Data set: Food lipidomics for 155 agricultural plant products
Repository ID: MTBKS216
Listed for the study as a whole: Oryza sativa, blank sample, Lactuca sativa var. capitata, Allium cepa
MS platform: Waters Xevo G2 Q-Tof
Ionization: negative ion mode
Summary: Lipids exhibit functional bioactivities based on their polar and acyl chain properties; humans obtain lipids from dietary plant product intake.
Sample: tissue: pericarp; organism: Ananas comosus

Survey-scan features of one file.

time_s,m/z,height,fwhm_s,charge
676,177.910,3.4e2,2,-
676,106.039,2.2e2,1,-
676,138.021,3.0e2,4,-
677,485.282,4.1e2,1,-
677,144.882,5.9e2,3,-
677,199.804,2.5e2,4,-
677,695.470,3.0e2,2,-
678,671.464,6.3e2,3,-
678,670.441,3.1e2,2,-
678,124.052,2.2e2,4,-
678,322.719,5.3e2,5,-
678,669.450,3.3e2,7,-
679,695.459,3.4e2,3,-
679,136.051,3.1e2,1,-
679,221.844,5.3e2,2,-
679,299.199,6.8e2,2,-
679,255.827,2.3e2,3,-
680,673.483,4.7e2,4,-
680,669.445,3.9e2,2,-
680,195.812,4.2e2,4,-
680,142.042,2.6e2,3,-
680,106.040,2.0e2,5,-
680,219.845,5.6e2,4,-
680,180.859,2.7e2,3,-
680,123.055,2.6e2,2,-
680,101.934,2.2e2,3,-
681,697.496,4.2e2,2,-
681,112.987,3.3e2,2,-
681,146.967,2.3e2,2,-
681,109.040,8.1e2,4,-
681,159.979,2.6e2,2,-
681,124.051,2.1e2,2,-
681,673.471,2.1e2,2,-
682,322.720,4.1e2,4,-
682,144.882,5.9e2,3,-
682,320.723,4.4e2,4,-
682,199.811,2.9e2,2,-
682,255.822,2.5e2,3,-
683,672.481,3.9e2,2,-
683,142.884,3.2e2,4,-
683,201.958,4.2e2,2,-
683,115.920,4.1e2,2,-
683,219.854,4.0e2,4,-
683,300.210,3.4e2,2,-
683,699.512,2.2e2,4,-
683,319.231,2.8e2,2,-
684,257.822,3.3e2,2,-
684,134.895,3.2e2,2,-
684,197.809,5.5e2,5,-
684,322.713,4.9e2,4,-
684,318.721,3.2e2,3,-
684,324.713,3.8e2,1,-
684,180.860,3.4e2,2,-
685,144.924,2.1e2,2,-
685,693.442,2.2e2,1,-
685,697.494,2.8e2,2,-
685,494.102,2.7e2,2,-
686,699.494,4.4e2,3,-
686,191.022,3.0e2,1,-
686,672.468,2.2e2,3,-
686,195.810,4.2e2,1,-
686,221.843,2.5e2,2,-
686,255.827,2.0e2,2,-
687,197.810,5.8e2,3,-
687,282.920,2.0e2,2,-
687,159.897,2.3e2,2,-
687,671.463,7.0e2,3,-
687,221.840,5.6e2,1,-
688,300.202,3.3e2,2,-
688,121.040,3.3e2,1,-
688,182.839,3.9e2,4,-
688,695.462,3.0e2,1,-
688,669.445,2.3e2,3,-
688,142.883,4.2e2,3,-
688,144.881,3.4e2,1,-
688,187.943,2.8e2,3,-
688,159.972,2.4e2,2,-
688,693.439,2.4e2,1,-
688,124.052,2.5e2,1,-
689,199.804,4.4e2,3,-
689,697.488,4.0e2,2,-
689,101.936,3.9e2,1,-
689,134.037,2.6e2,3,-
689,139.006,2.7e2,2,-
690,219.850,3.5e2,3,-
690,671.460,6.3e2,2,-
690,695.452,4.3e2,2,-
691,322.715,6.6e2,3,-
691,318.720,4.4e2,2,-
691,693.463,4.1e2,1,-
691,221.843,6.1e2,1,-
691,136.055,3.8e2,1,-
691,137.032,2.2e2,3,-
692,195.813,3.7e2,4,-
692,672.469,3.1e2,3,-
692,144.881,6.1e2,3,-
692,430.630,2.2e2,2,-
692,146.966,4.9e2,3,-
692,127.055,2.3e2,2,-
692,138.024,3.3e2,3,-
692,112.983,2.2e2,2,-
693,159.890,2.5e2,3,-
693,160.892,2.2e2,3,-
693,219.845,5.6e2,2,-
693,133.017,5.1e2,4,-
693,695.463,5.0e2,6,-
693,485.292,3.0e2,3,-
693,669.454,2.5e2,4,-
694,698.478,6.9e2,2,-
694,672.478,2.1e2,3,-
694,671.465,7.5e2,3,-
694,320.719,6.4e2,6,-
694,159.980,4.4e2,1,-
694,286.754,2.7e2,3,-
694,324.716,3.0e2,3,-
695,697.482,3.7e2,6,-
695,161.894,3.7e2,2,-
695,136.051,2.0e2,3,-
696,673.484,4.3e2,2,-
696,699.502,4.1e2,2,-
696,101.937,2.1e2,5,-
696,695.452,3.0e2,2,-
696,672.490,2.5e2,3,-
696,106.039,2.1e2,1,-
696,322.715,7.0e2,2,-
696,197.811,4.1e2,4,-
696,134.036,2.6e2,2,-
697,133.014,3.6e2,4,-
697,257.819,2.7e2,4,-
697,696.476,2.5e2,2,-
697,182.859,2.1e2,3,-
697,671.467,4.3e2,2,-
697,673.489,4.2e2,3,-
697,146.964,3.0e2,2,-
698,669.457,4.8e2,2,-
698,734.454,2.4e2,3,-
698,195.813,4.2e2,2,-
698,139.006,2.1e2,3,-
699,159.977,2.8e2,4,-
699,693.446,2.8e2,2,-
699,146.880,2.7e2,3,-
699,182.837,2.1e2,2,-
700,255.825,2.7e2,2,-
700,99.927,2.2e2,2,-
700,162.896,2.1e2,2,-
700,119.947,5.5e2,1,-
700,324.710,2.8e2,2,-
700,300.206,2.5e2,2,-
700,697.490,3.7e2,2,-
701,695.450,4.9e2,2,-
701,201.959,2.4e2,3,-
701,432.629,2.2e2,2,-
701,123.057,2.7e2,4,-
701,121.032,2.6e2,2,-
702,669.452,3.4e2,3,-
703,221.840,4.8e2,2,-
703,133.020,3.2e2,2,-
703,672.466,2.5e2,4,-
703,697.481,3.9e2,3,-
703,299.202,7.0e2,6,1
703,144.054,3.4e2,2,-
703,322.719,6.5e2,8,-
704,320.719,5.2e2,3,-
704,182.838,3.3e2,2,-
704,318.715,2.8e2,2,-
704,139.009,4.3e2,2,-
704,123.054,3.8e2,4,-
704,101.936,2.0e2,3,-
704,219.847,3.6e2,2,-
705,221.842,3.1e2,3,-
705,320.712,4.7e2,3,-
705,669.463,2.3e2,3,-
705,734.462,2.0e2,3,-
705,673.477,5.6e2,2,-
705,324.718,2.1e2,2,-
705,187.944,2.1e2,1,-
706,146.965,4.5e2,2,-
706,700.495,3.4e2,1,-
707,133.016,4.0e2,6,-
707,257.821,2.5e2,2,-
707,432.619,2.3e2,2,-
708,299.205,4.7e2,2,-
708,110.034,2.8e2,2,-
708,670.449,2.5e2,2,-
708,195.809,3.8e2,4,-
708,197.807,6.1e2,4,-
708,124.051,2.4e2,4,-
708,159.975,2.3e2,4,-
708,119.948,2.2e2,2,-
709,144.881,5.5e2,9,-
709,133.013,6.1e2,4,-
709,322.716,4.8e2,5,-
709,320.713,3.0e2,1,-
710,673.476,6.8e2,3,-
710,197.811,3.9e2,2,-
710,127.051,2.3e2,5,-
710,182.837,2.4e2,4,-
710,195.814,4.9e2,2,-
710,699.504,4.6e2,2,-
710,783.592,2.2e2,2,-
711,123.060,4.4e2,2,-
711,146.968,4.3e2,9,-
711,187.944,4.5e2,2,-
711,197.805,3.4e2,2,-
711,121.037,2.5e2,1,-
712,115.004,2.5e2,3,-
712,485.287,2.5e2,2,-
712,299.201,7.8e2,5,-
712,320.713,4.1e2,2,-
714,157.932,3.3e2,1,-
714,146.962,2.6e2,2,-
714,142.883,8.0e2,1,-
714,134.897,2.0e2,3,-
714,197.809,6.7e2,3,-
714,133.011,4.2e2,2,-
714,123.060,3.4e2,2,-
715,734.461,3.6e2,2,-
715,698.502,3.0e2,4,-
715,139.004,2.2e2,1,-
716,320.717,4.5e2,2,-
716,195.814,3.3e2,3,-
716,146.877,2.7e2,1,-
716,195.810,4.9e2,4,-
716,127.048,2.6e2,2,-
716,226.897,2.2e2,2,-
716,286.753,3.9e2,1,-
716,146.965,3.8e2,2,-
717,144.888,3.6e2,2,-
717,199.806,3.4e2,2,-
717,159.978,2.0e2,3,-
717,673.482,4.4e2,3,-
717,182.837,2.6e2,5,-
717,219.846,4.2e2,9,-
718,699.499,4.4e2,3,-
718,133.014,3.3e2,2,-
718,159.983,2.8e2,2,-
718,319.227,2.1e2,4,-
719,197.812,3.6e2,4,-
719,320.716,5.5e2,2,-
719,129.014,3.7e2,2,-
719,359.882,2.3e2,2,-
719,255.824,4.0e2,3,-
719,696.465,3.4e2,3,-
719,669.441,2.6e2,4,-
720,195.813,4.3e2,4,-
720,134.040,2.1e2,3,-
720,671.466,7.7e2,3,-
720,673.486,3.3e2,1,-
720,324.717,2.8e2,2,-
720,123.060,2.4e2,2,-
720,142.882,4.5e2,3,-
720,697.481,3.8e2,10,-
720,127.050,2.2e2,1,-
721,144.882,5.4e2,11,-
721,221.843,2.9e2,3,-
722,142.885,4.6e2,3,-
722,101.937,7.4e2,1,-
722,322.712,5.1e2,3,-
723,669.456,4.3e2,5,-
723,671.468,7.1e2,2,-
723,700.496,4.8e2,2,-
723,187.941,3.5e2,4,-
723,318.719,2.2e2,3,-
724,136.050,3.1e2,2,-
724,162.894,2.6e2,2,-
724,322.717,7.4e2,8,-
724,181.940,2.1e2,2,-
724,157.048,2.0e2,1,-
725,221.840,3.8e2,2,-
725,124.053,2.3e2,5,-
725,219.848,4.0e2,3,-
725,146.970,3.8e2,1,-
726,133.018,4.4e2,2,-
726,130.037,4.1e2,2,-
726,255.822,4.8e2,2,-
726,695.470,3.4e2,3,-
726,136.051,2.6e2,2,-
727,322.722,3.4e2,2,-
727,182.837,2.7e2,3,-
727,344.183,2.6e2,2,-
727,199.805,4.0e2,5,-
727,320.716,5.4e2,5,-
727,119.950,2.4e2,3,-
727,673.486,5.0e2,2,-
728,299.199,7.5e2,2,-
728,671.463,6.7e2,3,-
728,159.980,2.6e2,2,-
728,197.809,6.0e2,1,-
728,142.887,3.3e2,2,-
728,226.900,2.2e2,4,-
729,144.884,6.3e2,4,-
729,669.458,4.0e2,2,-
729,133.014,3.5e2,3,-
729,182.839,2.2e2,2,-
730,123.053,4.9e2,3,-
730,195.811,4.2e2,4,-
730,106.037,3.6e2,2,-
730,671.463,6.7e2,2,-
730,783.591,2.4e2,2,-
730,146.966,5.8e2,2,-
730,221.848,5.8e2,2,-
731,697.477,7.9e2,2,-
731,699.496,4.6e2,1,-
731,182.835,6.9e2,2,-
731,324.717,4.9e2,3,-
731,672.478,3.9e2,3,-
731,187.945,3.2e2,2,-
731,159.894,2.9e2,2,-
732,695.472,5.1e2,2,-
732,320.718,5.1e2,5,-
732,219.849,4.1e2,2,-
732,674.480,4.2e2,2,-
733,142.884,5.4e2,1,-
733,696.471,2.0e2,2,-
733,144.881,5.8e2,4,-
733,697.484,2.2e2,2,-
733,160.892,2.8e2,2,-
734,671.454,4.5e2,3,-
734,182.837,2.6e2,3,-
734,144.885,4.3e2,2,-
734,485.284,3.5e2,2,-
734,197.812,4.5e2,5,-
734,221.846,3.3e2,2,-
734,318.717,2.5e2,3,-
735,199.809,4.1e2,2,-
735,139.008,2.7e2,3,-
735,133.016,4.6e2,2,-
735,144.880,3.1e2,1,-
735,671.464,5.1e2,4,-
736,197.806,7.0e2,4,-
736,219.845,4.8e2,4,-
736,322.716,7.7e2,2,-
736,146.967,5.5e2,2,-
737,195.813,4.9e2,3,-
737,159.974,3.0e2,2,-
737,756.434,2.3e2,2,-
737,300.203,3.2e2,1,-
737,243.953,2.5e2,7,-
737,201.958,2.1e2,3,-
737,144.884,6.8e2,1,-
737,219.848,4.3e2,2,-
737,672.477,2.9e2,2,-
737,127.051,2.1e2,2,-
738,197.812,3.8e2,2,-
738,187.942,2.8e2,1,-
738,158.978,7.8e2,4,-
738,693.456,2.4e2,2,-
739,671.467,6.9e2,3,-
739,144.880,5.5e2,2,-
739,142.885,4.4e2,3,-
739,134.898,2.2e2,2,-
739,673.472,4.4e2,4,-
739,231.933,3.5e2,3,-
740,197.811,5.5e2,2,-
740,146.966,6.2e2,5,-
740,263.886,3.7e2,1,-
740,144.882,7.0e2,5,-
740,133.016,4.7e2,6,-
741,322.717,7.9e2,2,-
741,180.859,2.2e2,2,-
741,182.839,2.4e2,2,-
741,286.757,3.4e2,2,-
741,123.058,2.0e2,2,-
741,162.841,2.0e2,3,-
741,221.844,4.1e2,2,-
741,698.481,3.8e2,3,-
742,673.485,5.3e2,3,-
742,160.891,3.7e2,3,-
743,669.452,7.1e2,2,-
743,697.482,4.9e2,5,-
743,146.969,3.0e2,2,-
743,219.844,4.6e2,3,-
743,119.947,2.2e2,1,-
743,674.492,2.7e2,3,-
744,115.001,2.5e2,2,-
744,243.943,2.8e2,2,-
745,195.814,4.7e2,3,-
745,673.476,4.0e2,2,-
745,221.842,3.7e2,3,-
745,146.966,6.0e2,2,-
745,139.008,2.8e2,3,-
746,221.847,2.4e2,2,-
746,669.452,2.8e2,1,-
746,106.040,4.3e2,3,-
746,324.715,2.7e2,2,-
746,320.717,5.8e2,7,-
746,138.019,2.1e2,2,-
747,699.487,4.1e2,2,-
747,142.882,5.3e2,2,-
747,133.012,5.9e2,1,-
747,123.058,3.5e2,1,-
748,119.946,4.9e2,2,-
748,182.841,3.5e2,2,-
748,101.935,2.6e2,2,-
748,159.978,2.0e2,2,-
748,693.451,2.8e2,2,-
748,107.027,2.8e2,3,-
748,485.287,2.5e2,2,-
748,261.890,2.1e2,1,-
748,195.813,4.8e2,3,-
